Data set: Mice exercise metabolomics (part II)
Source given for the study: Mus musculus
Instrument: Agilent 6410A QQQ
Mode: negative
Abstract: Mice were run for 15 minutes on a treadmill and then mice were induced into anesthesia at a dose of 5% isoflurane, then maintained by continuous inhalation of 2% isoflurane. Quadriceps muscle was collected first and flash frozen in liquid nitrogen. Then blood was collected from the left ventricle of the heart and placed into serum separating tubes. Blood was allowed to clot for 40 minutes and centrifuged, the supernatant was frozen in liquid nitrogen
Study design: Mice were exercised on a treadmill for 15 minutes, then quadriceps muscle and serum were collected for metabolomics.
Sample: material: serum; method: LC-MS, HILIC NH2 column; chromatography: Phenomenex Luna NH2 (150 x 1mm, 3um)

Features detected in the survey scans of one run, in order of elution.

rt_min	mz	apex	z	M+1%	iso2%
2.60	194.907	2.0e3	-	-	-
2.62	530.968	9.0e2	-	-	-
2.62	135.897	7.9e2	-	-	-
2.63	594.963	1.6e3	-	-	-
2.63	544.967	1.4e3	-	-	-
2.67	209.934	7.9e2	-	-	-
2.67	194.989	6.7e2	-	-	-
2.70	480.970	1.3e3	-	-	-
2.72	380.974	1.0e3	-	-	-
2.72	844.947	7.1e2	-	-	-
2.73	276.934	8.9e2	-	-	-
2.75	794.950	1.6e3	-	-	-
2.75	365.034	1.1e3	-	-	-
2.75	430.976	9.6e2	-	-	-
2.75	444.977	8.5e2	-	-	-
2.75	158.059	6.7e2	-	-	-
2.75	116.966	6.7e2	-	-	-
2.77	494.971	9.8e2	-	-	-
2.77	225.080	8.0e2	-	-	-
2.78	263.057	2.2e3	-	-	-
2.78	330.973	1.5e3	-	-	-
2.78	744.952	1.4e3	-	-	-
2.78	257.923	1.3e3	-	-	-
2.78	413.108	7.2e2	-	-	-
2.80	394.975	9.7e2	-	-	-
2.82	694.956	1.5e3	-	-	-
2.82	411.108	1.2e3	-	-	-
2.82	313.909	7.5e2	-	-	-
2.83	260.921	8.5e2	-	-	-
2.83	271.085	8.0e2	-	-	-
2.83	345.088	7.2e2	-	-	-
2.85	135.971	8.8e2	-	-	-
2.85	293.176	6.7e2	-	-	-
2.88	644.960	1.3e3	-	-	-
2.88	344.981	7.1e2	-	-	-
2.90	339.038	9.0e2	-	-	-
2.92	594.963	1.5e3	-	-	-
2.92	325.023	1.1e3	-	-	-
2.92	209.069	1.1e3	-	-	-
2.92	234.923	8.9e2	-	-	-
2.92	331.107	7.5e2	-	-	-
2.93	257.929	1.1e3	-	-	-
2.93	259.925	8.6e2	-	-	-
2.93	286.101	6.7e2	-	-	-
2.95	209.935	9.5e2	-	-	-
2.97	544.966	1.4e3	-	-	-
2.97	259.921	1.1e3	-	-	-
2.97	194.990	7.1e2	-	-	-
2.98	171.141	1.9e3	-	-	-
2.98	473.285	1.1e3	-	-	-
2.98	316.063	9.1e2	-	-	-
2.98	354.855	7.9e2	-	-	-
3.00	257.926	1.2e3	-	-	-
3.00	365.031	1.2e3	-	-	-
3.00	314.906	1.2e3	-	-	-
3.02	335.225	7.5e2	-	-	-
3.03	395.248	2.0e3	-	-	-
3.03	439.274	1.4e3	-	-	-
3.03	465.306	8.2e2	-	-	-
3.03	394.980	7.2e2	-	-	-
3.05	494.970	1.3e3	-	-	-
3.05	262.062	9.0e2	-	-	-
3.05	177.039	8.8e2	-	-	-
3.05	329.090	7.0e2	-	-	-
3.07	321.210	2.0e3	-	-	-
3.07	136.936	8.9e2	-	-	-
3.07	334.148	6.7e2	-	-	-
3.08	425.257	1.4e3	-	-	-
3.10	381.232	1.9e3	-	-	-
3.10	469.281	9.7e2	-	-	-
3.13	367.216	1.7e3	-	-	-
3.13	377.237	1.5e3	-	-	-
3.13	241.217	1.2e3	-	-	-
3.13	386.823	7.8e2	-	-	-
3.13	329.096	7.8e2	-	-	-
3.15	323.190	2.2e3	1	21	-
3.15	411.242	1.1e3	-	-	-
3.15	198.955	7.9e2	-	-	-
3.15	144.068	6.8e2	-	-	-
3.15	331.099	6.7e2	-	-	-
3.15	297.034	6.7e2	-	-	-
3.17	444.979	1.0e3	-	-	-
3.17	271.085	9.3e2	-	-	-
3.17	395.392	8.6e2	-	-	-
3.17	174.956	8.1e2	-	-	-
3.17	397.226	7.9e2	-	-	-
3.18	380.976	1.3e3	-	-	-
3.18	211.066	7.3e2	-	-	-
3.20	353.202	1.5e3	-	-	-
3.20	194.986	7.7e2	-	-	-
3.22	430.978	7.6e2	-	-	-
3.23	309.175	1.8e3	-	-	-
3.23	250.146	1.4e3	-	-	-
3.23	235.183	1.3e3	-	-	-
3.23	381.375	9.1e2	-	-	-
3.23	388.818	8.5e2	-	-	-
3.25	339.201	2.0e3	1	31	-
3.25	330.973	1.1e3	-	-	-
3.27	394.976	8.7e2	-	-	-
3.27	234.923	8.2e2	-	-	-
3.28	330.977	1.4e3	-	-	-
3.28	225.082	8.3e2	-	-	-
3.30	367.356	1.4e3	1	31	-
3.30	271.087	1.2e3	-	-	-
3.30	311.910	8.8e2	-	-	-
3.30	211.068	6.7e2	-	-	-
3.32	345.090	1.3e3	-	-	-
3.32	234.003	7.1e2	-	-	-
3.33	353.340	6.8e2	-	-	-
3.37	173.956	7.3e2	-	-	-
3.37	233.926	6.9e2	-	-	-
3.38	280.984	1.4e3	-	-	-
3.38	303.201	9.7e2	-	-	-
3.38	344.978	6.8e2	-	-	-
3.40	380.979	6.8e2	-	-	-
3.42	263.054	2.0e3	-	-	-
3.42	313.911	7.2e2	-	-	-
3.43	262.065	7.7e2	-	-	-
3.45	225.078	9.9e2	-	-	-
3.47	246.050	1.4e3	-	-	-
3.47	325.310	6.9e2	-	-	-
3.52	330.082	8.5e2	-	-	-
3.52	339.323	7.8e2	-	-	-
3.53	275.168	1.6e3	-	-	-
3.55	297.152	1.5e3	-	-	-
3.55	336.899	1.2e3	-	-	-
3.55	345.087	1.1e3	-	-	-
3.55	325.020	1.0e3	-	-	-
3.55	331.102	7.9e2	-	-	-
3.55	198.954	7.8e2	-	-	-
3.57	444.974	8.9e2	-	-	-
3.57	380.975	8.9e2	-	-	-
3.62	199.171	1.2e3	-	-	-
3.62	136.936	9.0e2	-	-	-
3.63	297.280	1.6e3	-	-	-
3.63	417.073	1.6e3	-	-	-
3.63	329.094	1.1e3	-	-	-
3.65	177.042	1.1e3	-	-	-
3.68	134.048	2.1e3	-	-	-
3.68	235.182	1.3e3	-	-	-
3.70	199.805	1.4e3	-	-	-
3.70	288.070	8.2e2	-	-	-
3.70	211.066	7.7e2	-	-	-
3.72	313.041	2.0e3	-	-	-
3.72	319.239	1.1e3	1	36	-
3.72	286.271	8.7e2	-	-	-
3.72	435.082	7.3e2	-	-	-
3.73	344.978	7.1e2	-	-	-
3.75	365.265	9.4e2	-	-	-
3.75	233.923	8.0e2	-	-	-
3.75	234.926	7.8e2	-	-	-
3.77	444.975	7.7e2	-	-	-
3.77	244.986	7.6e2	-	-	-
3.78	282.252	7.7e2	-	-	-
3.80	325.024	1.0e3	-	-	-
3.80	276.931	8.3e2	-	-	-
3.80	185.153	8.1e2	-	-	-
3.80	956.240	7.2e2	-	-	-
3.80	435.080	7.0e2	-	-	-
3.82	391.018	9.9e2	-	-	-
3.83	314.904	9.2e2	-	-	-
3.83	430.974	8.1e2	-	-	-
3.83	356.995	7.3e2	-	-	-
3.85	330.973	1.2e3	-	-	-
3.85	234.923	7.6e2	-	-	-
3.87	241.074	2.2e3	1	23	-
3.87	259.922	7.4e2	-	-	-
3.87	136.934	7.4e2	-	-	-
3.88	257.925	1.0e3	-	-	-
3.90	334.150	8.3e2	-	-	-
3.90	250.981	7.7e2	-	-	-
3.93	225.083	7.5e2	-	-	-
3.93	138.023	7.2e2	-	-	-
3.93	173.959	7.2e2	-	-	-
3.95	288.907	1.2e3	-	-	-
3.95	250.042	7.7e2	-	-	-
3.97	417.074	1.5e3	-	-	-
3.97	443.141	7.5e2	-	-	-
3.97	331.096	6.8e2	-	-	-
3.98	329.090	8.9e2	-	-	-
3.98	443.147	7.8e2	-	-	-
3.98	389.018	7.4e2	-	-	-
4.00	208.072	2.2e3	-	-	-
4.02	248.044	2.3e3	-	-	-
4.02	326.028	8.2e2	-	-	-
4.03	135.971	8.0e2	-	-	-
4.05	199.172	1.1e3	-	-	-
4.05	435.085	6.7e2	-	-	-
4.07	253.217	1.5e3	-	-	-
4.07	329.095	1.1e3	-	-	-
4.07	234.006	7.3e2	-	-	-
4.08	263.055	1.8e3	-	-	-
4.08	180.991	1.5e3	-	-	-
4.10	330.080	9.2e2	-	-	-
4.10	234.922	8.2e2	-	-	-
4.10	242.220	7.8e2	-	-	-
4.12	297.244	1.3e3	-	-	-
4.12	275.109	6.9e2	-	-	-
4.13	271.154	9.9e2	-	-	-
4.13	286.101	7.4e2	-	-	-
